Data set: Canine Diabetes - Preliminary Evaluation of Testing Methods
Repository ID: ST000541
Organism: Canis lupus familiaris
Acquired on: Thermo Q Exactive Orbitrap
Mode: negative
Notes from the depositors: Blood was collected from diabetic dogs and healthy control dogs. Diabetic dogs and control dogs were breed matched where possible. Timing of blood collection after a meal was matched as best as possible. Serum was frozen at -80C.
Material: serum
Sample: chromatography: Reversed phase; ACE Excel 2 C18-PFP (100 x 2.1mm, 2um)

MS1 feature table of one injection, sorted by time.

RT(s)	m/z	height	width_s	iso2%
43	228.8133	3.3e5	3	-
43	556.5975	2.9e5	3	-
43	312.7501	2.9e5	1	-
43	516.6101	2.9e5	1	-
43	413.8005	2.8e5	1	-
43	274.9890	2.8e5	1	-
43	170.8548	2.5e5	1	-
43	314.7488	2.2e5	1	-
43	127.0514	5.1e5	2	-
43	390.7090	4.5e5	1	-
43	462.6454	3.1e5	3	-
43	492.8133	2.8e5	1	-
43	355.8416	6.6e5	1	-
43	330.9501	5.4e5	1	-
43	434.8543	5.0e5	1	-
43	415.7979	4.8e5	1	-
43	359.8358	4.6e5	1	-
43	211.0792	3.6e5	1	-
43	146.9935	3.4e5	1	-
43	496.8069	3.4e5	1	-
43	554.7651	3.3e5	1	-
43	417.7936	3.2e5	1	-
43	552.7687	2.1e5	1	-
43	473.7551	1.7e5	1	-
43	194.8368	1.5e5	2	-
43	610.7267	1.3e5	1	-
43	168.8575	6.1e5	2	-
43	160.0380	6.0e5	2	-
43	438.8490	5.3e5	1	-
43	376.8966	5.2e5	1	-
43	338.9633	5.0e5	1	-
43	254.0438	3.9e5	1	-
43	322.9318	2.2e5	1	-
43	332.9474	5.5e5	1	-
43	237.0621	5.0e5	1	-
43	196.0145	4.4e5	3	-
43	185.0036	4.3e5	1	-
43	353.0725	2.1e5	1	-
44	285.0548	5.9e5	1	-
44	341.0161	5.1e5	1	-
44	79.9565	4.7e5	1	-
44	451.0391	4.4e5	1	-
44	183.0357	4.3e5	3	-
44	391.0658	5.6e5	1	-
44	233.0432	5.5e5	3	-
44	204.9996	5.4e5	2	-
44	275.0529	4.7e5	1	-
44	186.9884	4.4e5	1	-
44	343.0139	2.6e5	1	-
44	132.0300	2.5e5	3	-
44	581.1570	5.9e5	1	-
44	375.0706	4.8e5	1	-
44	359.0566	4.5e5	1	-
44	231.0091	4.5e5	3	-
44	111.0085	4.2e5	1	-
44	115.0400	2.4e5	2	-
44	146.0596	1.8e5	2	-
44	215.9516	1.8e5	2	-
44	222.0335	5.4e5	2	-
44	258.0392	4.6e5	2	-
44	205.0521	4.4e5	3	-
45	167.9973	4.7e5	1	-
45	174.0167	1.8e5	2	-
45	243.0255	6.5e5	2	-
45	247.0221	6.7e5	1	-
45	381.0845	4.0e5	1	-
45	125.9906	1.8e5	2	-
45	447.0985	5.7e5	2	-
45	122.9758	5.1e5	3	-
45	409.0802	4.7e5	1	-
45	115.0398	4.1e5	1	-
45	455.0861	3.5e5	1	-
45	105.0189	3.3e5	1	-
45	445.0834	1.7e5	1	-
45	379.0686	1.5e5	1	-
45	383.0996	6.9e5	3	-
45	447.0318	5.4e5	1	-
45	156.8953	5.2e5	3	-
45	365.0904	3.2e5	3	-
45	185.0218	4.8e5	5	-
45	403.0817	3.4e5	2	-
45	554.1598	3.3e5	2	-
45	136.0074	2.7e5	1	-
45	81.9778	1.2e5	1	-
46	353.0900	6.2e5	2	-
46	204.0040	5.5e5	1	-
46	187.0374	2.5e5	1	-
46	275.0216	2.5e5	1	-
46	179.0120	1.3e5	1	-
46	242.0521	6.6e5	2	-
46	167.0127	4.3e5	3	-
46	351.0739	3.6e5	2	-
46	205.0834	2.6e5	2	-
46	305.0545	2.5e5	2	-
46	382.1036	2.1e5	1	-
46	350.0304	1.4e5	1	-
46	130.0510	1.3e5	3	-
46	75.0080	5.5e5	1	-
46	94.9804	5.5e5	2	-
46	168.9812	5.1e5	3	-
46	294.0513	3.8e5	2	-
46	250.0936	3.5e5	2	-
46	138.9707	6.4e5	3	-
46	303.0022	4.3e5	2	-
46	170.9969	4.0e5	1	-
46	256.0597	3.2e5	4	-
46	162.0488	2.7e5	5	-
46	351.1049	2.2e5	1	-
46	144.8696	2.2e5	3	-
46	206.0017	2.1e5	2	-
46	162.0411	8.3e4	3	-
46	221.9973	5.8e5	2	-
46	307.1150	5.3e5	2	-
46	301.0033	4.1e5	2	-
46	292.0030	4.0e5	2	-
46	131.9985	3.9e5	2	-
46	166.0349	3.6e5	2	-
46	166.0438	3.0e5	4	-
46	189.0519	2.8e5	2	-
46	297.0740	2.4e5	1	-
46	128.0354	2.3e5	2	-
46	222.7650	2.3e5	1	-
46	354.1515	2.1e5	2	-
46	187.0188	1.7e5	3	-
46	182.9978	7.8e4	1	-
47	188.0253	3.5e5	1	-
47	175.0851	2.7e5	2	-
47	335.0237	2.6e5	2	-
47	218.0783	2.5e5	2	-
47	152.0232	2.2e5	2	-
47	178.8154	2.1e5	3	-
47	223.9944	2.0e5	2	-
47	100.9877	2.0e5	2	-
47	247.0404	1.9e5	1	-
47	343.0899	1.9e5	2	-
47	423.0329	1.8e5	1	-
47	175.0722	1.8e5	2	-
47	300.0385	1.8e5	5	-
47	157.0618	1.7e5	1	-
47	224.7619	1.7e5	1	-
47	290.0063	5.6e5	2	-
47	202.0122	4.5e5	2	-
47	166.0179	3.2e5	2	-
47	116.0465	2.6e5	2	-
47	313.0414	2.4e5	2	-
47	393.1194	2.1e5	1	-
47	235.0627	2.1e5	1	-
47	204.9794	2.1e5	1	-
47	154.9283	1.4e5	2	-
47	421.0346	1.2e5	1	-
47	245.0429	5.6e5	5	-
47	233.0108	5.4e5	2	-
47	278.0563	5.3e5	1	-
47	350.0900	4.8e5	1	-
47	333.0590	4.3e5	3	-
47	216.9541	3.7e5	1	-
47	260.1255	3.4e5	2	-
47	146.8667	2.5e5	2	-
47	306.9684	2.4e5	1	-
47	172.0729	2.3e5	2	-
47	182.9501	2.1e5	2	-
47	304.0478	1.8e5	1	-
47	275.9962	1.7e5	1	-
47	371.1652	1.5e5	1	-
47	283.9877	1.2e5	1	-
47	349.0943	1.1e5	2	-
47	349.9618	1.1e5	1	-
47	286.0670	3.0e5	2	-
47	194.9857	2.7e5	2	-
47	140.9862	1.9e5	2	-
47	371.1123	1.7e5	1	-
47	277.9944	1.6e5	1	-
47	333.9788	1.5e5	1	-
47	204.9054	1.4e5	1	-
47	332.0654	1.3e5	1	-
47	346.0919	1.2e5	2	-
47	176.8170	1.2e5	2	-
47	311.0734	1.1e5	2	-
47	342.1035	6.0e5	2	-
47	148.9437	4.9e5	5	-
47	264.0836	4.4e5	2	-
47	269.0156	3.6e5	2	-
47	140.8725	3.3e5	2	-
47	349.1837	2.6e5	2	-
47	247.0068	1.6e5	3	-
47	241.7577	1.5e5	1	-
47	74.9613	1.5e5	4	-
47	196.9860	1.3e5	2	-
47	335.0569	1.2e5	2	-
47	252.9691	1.1e5	1	-
47	208.0288	1.1e5	1	-
47	144.0383	1.1e5	5	-
47	251.0051	9.5e4	1	-
47	76.9585	8.6e4	1	-
48	238.9605	5.0e5	2	-
48	308.0987	5.0e5	3	-
48	201.8022	4.0e5	2	-
48	259.0121	3.7e5	3	-
48	315.0571	1.9e5	1	-
48	250.9718	1.8e5	1	-
48	332.1322	1.7e5	2	-
48	280.1038	1.6e5	2	-
48	196.0287	1.5e5	4	-
48	253.0496	1.3e5	2	-
48	193.8156	1.3e5	1	-
48	182.0587	1.2e5	2	-
48	267.9652	1.1e5	1	-
48	196.8111	8.5e4	1	-
48	168.9145	7.6e4	2	-
48	236.9623	5.8e5	2	-
48	197.9959	4.5e5	1	-
48	195.9986	3.9e5	2	-
48	271.0675	2.0e5	2	-
48	214.0390	1.4e5	3	-
48	158.8470	1.3e5	1	-
48	275.0538	1.1e5	2	-
48	227.0661	9.6e4	4	-
48	487.1279	8.7e4	2	-
48	148.0252	8.5e4	4	-
48	225.0235	5.1e5	6	-
48	188.0314	3.0e5	1	-
48	266.9810	2.5e5	2	-
48	351.0573	1.7e5	1	-
48	293.0742	1.5e5	2	-
48	202.0832	1.3e5	2	-
48	485.1304	1.2e5	2	-
48	237.0841	1.2e5	1	-
48	272.9539	1.0e5	2	-
48	196.8424	9.1e4	1	-
48	102.0276	8.5e4	2	-
48	283.1053	7.8e4	2	-
48	140.0101	3.6e5	2	-
48	310.0923	3.0e5	2	-
48	156.0293	2.7e5	2	-
48	166.0287	2.7e5	2	-
48	220.0318	2.2e5	2	-
48	431.1041	1.8e5	3	-
48	111.0198	1.4e5	3	-
48	121.9440	1.4e5	2	-
48	468.1363	1.2e5	2	-
48	229.0469	1.2e5	3	-
48	213.9849	1.2e5	2	-
48	194.0101	1.1e5	2	-
48	153.0059	9.9e4	2	-
48	134.0127	8.9e4	1	-
48	370.0481	8.6e4	2	-
48	97.0040	6.8e5	4	-
48	119.9471	3.6e5	3	-
48	102.0558	2.9e5	3	-
48	155.0213	2.2e5	2	-
48	544.2498	2.0e5	1	-
48	702.2935	1.9e5	1	40
48	312.0895	1.3e5	2	-
48	427.1710	1.1e5	2	-
48	819.3722	1.0e5	1	-
48	585.2146	9.5e4	1	-
49	153.9981	1.4e5	2	-
49	88.8995	9.6e4	2	-
49	156.8300	8.9e4	2	-
49	157.2407	8.7e4	1	-
49	149.0092	3.5e5	5	-
49	112.0153	2.2e5	3	-
49	89.0746	1.0e5	2	-
49	315.0799	1.0e5	1	-
49	598.2685	8.6e4	2	-
49	82.9537	4.5e5	4	-
49	176.0427	4.4e5	2	-
49	84.9507	1.8e5	4	-
50	184.0745	3.7e5	2	-
50	194.1032	3.3e5	2	-
50	173.9654	1.5e5	3	-
50	228.0640	1.2e5	2	-
50	310.1139	9.2e4	2	-
50	189.0880	3.8e5	3	-
50	235.0095	2.7e5	4	-
50	253.0199	1.4e5	3	-
50	186.0714	1.3e5	2	-
50	162.9773	1.0e5	2	-
50	310.0776	7.7e4	3	-
50	273.1204	3.2e5	2	-
50	216.0102	2.0e5	2	-
50	88.9655	1.8e5	7	-
50	131.0099	1.8e5	2	-
50	136.8629	1.0e5	9	-
50	355.0879	9.2e4	6	-
50	281.0511	3.6e5	2	-
50	132.8680	2.9e5	9	-
50	152.9864	2.6e5	3	-
50	318.9918	2.2e5	4	-
50	100.0401	1.4e5	2	-
50	387.0779	8.4e4	3	-
50	189.9888	8.3e4	2	-
50	360.0970	7.6e4	2	-
51	114.0196	3.7e5	4	-
51	237.9924	1.5e5	2	-
51	236.9709	1.4e5	2	-
51	264.1094	1.2e5	2	-
51	340.9737	1.1e5	4	-
51	286.9554	8.0e4	4	-
51	369.0672	5.4e5	7	-
51	171.0428	2.7e5	2	-
51	127.0514	2.1e5	3	-
51	329.0728	1.1e5	2	-
51	89.0749	9.3e4	1	-
51	231.9551	8.6e4	4	-
51	304.9820	8.2e4	3	-
51	189.0405	7.7e4	3	-
51	72.9925	6.2e5	49	-
51	203.0673	2.0e5	3	-
51	166.9244	1.4e5	7	-
51	263.9811	1.2e5	3	-
51	239.0411	1.2e5	3	-
51	249.9572	9.7e4	3	-
51	106.9808	9.3e4	2	-
51	173.0398	8.1e4	2	-
51	239.0046	7.9e4	2	-
51	164.9272	4.5e5	5	-
51	184.9857	2.8e5	2	-
51	114.0560	2.2e5	3	-
51	211.0281	2.2e5	2	-
51	178.8841	1.9e5	8	-
51	158.0459	1.8e5	2	-
51	89.0097	1.7e5	6	-
51	250.0429	1.4e5	2	-
51	132.9951	1.1e5	6	-
51	299.0259	8.9e4	4	-
51	164.8361	4.5e5	3	-
51	154.9189	2.3e5	9	-
51	245.0060	1.7e5	3	-
51	275.0536	1.6e5	2	-
51	158.8467	1.1e5	3	-
52	271.0516	2.1e5	3	-
52	181.0716	1.5e5	3	-
52	132.9674	1.4e5	3	-
52	255.0720	1.2e5	3	-
52	127.0149	1.0e5	23	-
52	204.0986	8.0e4	2	-
52	159.0775	5.5e5	3	-
52	323.0729	3.9e5	2	-
52	233.0777	3.2e5	3	-
52	142.9959	1.6e5	2	-
52	255.0349	1.4e5	2	-
52	271.0088	1.2e5	2	-
52	259.9858	9.3e4	3	-
52	182.0129	5.3e5	3	-
52	377.0855	2.4e5	3	34
52	347.0749	1.5e5	5	-
52	401.0933	1.2e5	3	-
52	232.9746	9.9e4	5	-
52	143.0462	7.6e4	3	-
52	194.9968	6.2e5	2	6
52	312.9425	3.8e5	6	-
52	387.1144	2.6e5	3	-
52	431.1042	2.5e5	3	-
52	208.9168	1.1e5	4	-
52	221.9407	1.1e5	3	-
52	136.9323	9.2e4	6	-
52	252.9069	8.6e4	4	-
52	287.0518	1.9e5	2	-
52	418.9030	1.1e5	5	-
52	357.1037	9.2e4	3	-
52	258.9237	8.9e4	4	-
53	177.0040	8.1e4	4	-
53	133.9916	1.1e5	3	-
53	276.0662	1.0e5	3	-
53	92.9277	2.5e5	3	-
53	262.1043	1.0e5	2	-
53	149.0026	7.9e4	3	-
54	166.0388	4.1e5	2	-
54	188.0211	3.3e5	3	-
54	133.0811	3.0e5	2	-
54	258.1569	1.4e5	2	-
54	242.0395	1.3e5	2	-
54	198.0496	4.9e5	2	-
54	203.1038	2.0e5	2	-
54	134.0282	1.9e5	2	-
54	150.0234	1.7e5	3	-
54	168.0359	1.5e5	2	-
54	190.0181	1.2e5	3	-
54	260.0198	1.1e5	3	-
54	91.0586	1.0e5	2	-
54	249.0493	9.7e4	2	-
54	364.0995	9.0e4	3	-
54	220.0571	8.9e4	2	-
54	186.9554	8.2e4	3	-
54	239.0207	7.8e4	2	-
54	187.0722	1.9e5	3	-
54	117.0305	8.3e4	3	-
55	278.0994	1.2e5	3	-
55	380.0832	7.8e4	3	-
55	141.0670	2.7e5	2	-
55	145.0982	1.5e5	3	-
55	130.9985	1.2e5	3	-
55	246.0625	1.1e5	2	-
55	290.0876	9.8e4	4	-
55	114.0309	9.4e4	1	-
55	253.0569	9.4e4	3	-
55	243.0275	3.3e5	1	-
55	224.0805	1.5e5	2	-
55	152.9785	1.4e5	3	-
